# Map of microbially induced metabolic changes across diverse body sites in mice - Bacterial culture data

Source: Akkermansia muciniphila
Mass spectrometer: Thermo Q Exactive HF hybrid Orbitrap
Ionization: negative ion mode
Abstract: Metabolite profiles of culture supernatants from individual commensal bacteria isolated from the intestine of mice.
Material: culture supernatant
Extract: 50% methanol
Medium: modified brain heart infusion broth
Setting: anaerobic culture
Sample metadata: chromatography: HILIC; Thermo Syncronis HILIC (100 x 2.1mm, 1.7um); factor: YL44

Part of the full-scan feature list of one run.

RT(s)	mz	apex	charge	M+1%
390	381.030	1.5e4	-	-
391	249.033	2.1e4	-	-
392	300.191	6.6e4	1	14
392	159.869	6.1e4	-	-
392	112.963	5.9e4	-	-
392	365.056	5.7e4	-	-
392	433.043	3.3e4	-	-
392	488.059	2.8e4	-	-
392	432.855	2.5e4	-	-
392	501.030	2.1e4	-	-
392	569.017	1.7e4	-	-
392	319.051	1.4e4	-	-
392	449.017	1.4e4	-	-
392	426.836	1.4e4	-	-
392	517.004	1.3e4	-	-
392	410.863	1.0e5	-	-
392	466.077	6.8e4	1	13
392	342.875	6.4e4	-	-
392	478.850	5.0e4	-	-
392	123.911	4.6e4	-	-
392	279.134	4.1e4	1	15
392	265.936	3.8e4	-	-
392	420.072	3.2e4	-	-
392	704.804	2.7e4	-	-
392	414.064	2.6e4	-	-
392	368.178	2.6e4	-	-
392	112.995	2.5e4	-	-
392	327.133	2.4e4	-	-
392	482.051	2.3e4	-	-
392	347.121	1.6e4	-	-
392	436.166	1.2e4	-	-
392	504.033	1.2e4	-	-
393	266.931	6.6e4	-	-
393	226.801	3.0e4	-	-
393	299.918	2.8e4	-	-
393	112.977	2.7e4	-	-
393	625.333	2.3e4	1	50
393	190.842	1.4e4	-	-
393	562.811	1.2e4	-	-
393	234.831	1.1e4	-	-
393	280.907	9.7e4	1	5
393	179.055	4.6e4	-	-
393	355.161	3.5e4	-	-
393	500.842	3.3e4	-	-
394	350.892	2.8e4	-	-
394	352.085	2.6e4	-	-
394	349.897	1.1e4	-	-
395	266.937	1.7e4	-	-
395	314.182	1.2e4	-	-
395	281.110	5.3e4	1	13
395	192.928	4.3e4	-	-
395	268.176	2.5e4	-	-
395	349.098	2.4e4	-	-
395	198.944	1.9e4	-	-
395	212.920	1.1e4	-	-
396	256.093	2.3e4	-	-
396	550.038	1.6e4	-	-
396	98.906	1.4e4	-	-
396	112.665	1.4e4	-	-
397	112.975	2.8e4	-	-
397	112.978	2.7e4	-	-
397	224.998	2.0e4	-	-
397	282.905	1.6e4	-	-
397	389.145	1.4e4	-	-
397	417.085	1.3e4	-	-
397	130.957	1.1e5	-	-
397	331.107	4.7e4	-	-
397	329.110	3.9e4	-	-
397	112.993	2.7e4	-	-
397	330.202	1.8e4	-	-
398	113.008	1.2e5	-	-
398	224.802	1.1e5	-	-
398	159.869	1.1e5	-	-
398	374.905	7.4e4	-	-
398	442.892	5.2e4	-	-
398	390.879	4.7e4	-	-
398	458.866	4.0e4	-	-
398	526.853	3.1e4	-	-
398	384.860	2.0e4	-	-
398	392.876	1.8e4	-	-
398	460.863	1.6e4	-	-
398	228.797	1.3e4	-	-
398	528.850	1.2e4	-	-
398	474.839	1.2e4	-	-
399	254.904	1.0e5	-	-
399	322.891	8.5e4	-	-
399	308.915	6.9e4	-	-
399	364.876	6.9e4	-	-
399	380.850	5.5e4	-	-
399	366.873	4.1e4	-	-
399	432.863	3.0e4	-	-
399	144.967	3.0e4	-	-
399	338.865	2.2e4	-	-
399	324.888	2.1e4	-	-
399	316.873	1.9e4	-	-
399	136.909	1.1e5	-	-
399	92.910	7.1e4	-	-
399	247.111	6.2e4	-	-
399	127.870	6.1e4	-	-
399	234.847	4.7e4	-	-
